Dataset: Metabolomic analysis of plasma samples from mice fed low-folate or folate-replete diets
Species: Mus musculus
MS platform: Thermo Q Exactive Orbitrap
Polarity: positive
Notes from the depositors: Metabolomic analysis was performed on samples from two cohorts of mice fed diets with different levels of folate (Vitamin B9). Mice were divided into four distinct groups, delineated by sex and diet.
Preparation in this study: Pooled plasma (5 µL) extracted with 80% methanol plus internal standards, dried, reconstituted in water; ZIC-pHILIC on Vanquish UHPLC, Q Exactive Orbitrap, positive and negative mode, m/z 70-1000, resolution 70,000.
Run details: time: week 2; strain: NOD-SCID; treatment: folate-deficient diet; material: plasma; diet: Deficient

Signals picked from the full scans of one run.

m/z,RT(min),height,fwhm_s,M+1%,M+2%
101.035,9.80,2.4e5,8,-,-
92.046,9.80,2.0e5,7,-,-
899.920,9.82,9.9e5,16,-,-
216.063,9.82,9.5e5,11,-,-
384.115,9.82,8.4e5,11,-,-
238.045,9.82,6.0e5,9,-,-
970.367,9.82,3.4e5,21,-,-
797.215,9.82,3.0e5,8,-,-
787.714,9.82,3.0e5,6,-,-
175.108,9.82,2.6e5,11,-,-
168.138,9.82,1.9e5,7,-,-
750.042,9.84,5.8e5,8,-,-
781.863,9.84,3.5e5,12,-,-
716.331,9.84,3.4e5,16,-,-
164.092,9.84,2.4e5,11,-,-
212.013,9.84,2.1e5,11,-,-
186.124,9.84,2.0e5,22,-,-
173.154,9.86,4.0e5,654,-,-
853.556,9.86,3.8e5,6,-,-
822.696,9.86,3.2e5,12,-,-
74.060,9.86,2.2e5,23,-,-
873.133,9.86,2.1e5,9,-,-
159.068,9.88,6.5e5,13,-,-
744.679,9.88,5.6e5,9,-,-
176.093,9.88,4.9e5,11,-,-
187.126,9.88,4.1e5,658,-,-
781.811,9.88,3.8e5,13,-,-
652.213,9.88,3.5e5,6,-,-
683.361,9.88,2.7e5,11,-,-
781.555,9.88,2.6e5,20,-,-
329.005,9.88,2.5e5,75,-,-
161.080,9.90,7.6e5,14,-,-
683.315,9.90,7.3e5,25,-,-
89.055,9.90,6.5e5,11,-,-
149.057,9.90,5.2e5,11,-,-
158.093,9.90,4.5e5,13,-,-
159.023,9.90,4.0e5,13,-,-
710.964,9.90,3.8e5,21,-,-
803.289,9.90,3.7e5,15,-,-
710.831,9.90,3.0e5,9,-,-
749.892,9.90,2.2e5,9,-,-
115.095,9.90,2.1e5,22,-,-
172.116,9.90,1.9e5,29,-,-
141.066,9.92,1.2e6,13,-,-
159.069,9.92,9.3e5,8,-,-
351.198,9.92,8.1e5,11,-,-
781.913,9.92,6.3e5,29,-,-
749.993,9.92,5.0e5,9,-,-
107.065,9.92,4.8e5,12,-,-
194.085,9.92,4.4e5,61,-,-
714.518,9.92,4.3e5,12,-,-
86.060,9.92,3.6e5,71,-,-
199.082,9.92,3.3e5,11,-,-
153.071,9.92,2.8e5,9,-,-
176.041,9.92,2.8e5,13,-,-
131.047,9.92,2.8e5,11,-,-
787.861,9.92,2.5e5,11,-,-
74.096,9.92,2.3e5,40,-,-
177.100,9.94,1.3e6,12,-,-
387.190,9.94,1.1e6,13,-,-
791.270,9.94,8.5e5,11,43,-
192.024,9.94,3.5e5,9,-,-
748.487,9.94,3.2e5,8,-,-
970.253,9.94,2.2e5,8,-,-
130.159,9.94,2.2e5,48,-,-
130.098,9.96,1.0e6,11,-,-
160.074,9.96,9.2e5,13,-,-
200.103,9.96,9.1e5,15,-,-
409.172,9.96,5.3e5,13,-,-
710.877,9.96,4.4e5,19,-,-
181.058,9.96,4.1e5,14,-,-
751.595,9.96,3.8e5,21,-,-
714.327,9.96,3.5e5,8,-,-
153.064,9.96,3.3e5,9,-,-
395.162,9.96,3.3e5,6,-,-
254.080,9.96,3.1e5,8,-,-
750.345,9.96,2.9e5,12,-,-
74.068,9.96,2.8e5,74,-,-
680.008,9.96,2.6e5,12,-,-
206.055,9.96,2.4e5,20,-,-
189.114,9.96,2.3e5,68,-,-
168.138,9.96,2.0e5,45,-,-
170.093,9.96,1.8e5,19,-,-
133.097,9.98,1.1e6,13,-,-
787.913,9.98,5.9e5,5,-,-
142.050,9.98,4.4e5,12,-,-
970.699,9.98,4.2e5,7,-,-
747.248,9.98,3.5e5,9,-,-
373.168,9.98,2.5e5,6,-,-
822.856,9.98,2.1e5,12,-,-
868.459,9.98,1.8e5,7,-,-
744.631,10.00,6.4e5,18,-,-
744.488,10.00,5.9e5,16,-,-
751.547,10.00,4.2e5,13,-,-
681.904,10.00,3.9e5,8,-,-
159.025,10.00,3.8e5,11,-,-
262.051,10.00,3.4e5,24,-,-
332.193,10.00,2.5e5,8,-,-
246.145,10.02,7.1e5,12,-,-
744.728,10.02,5.8e5,27,-,-
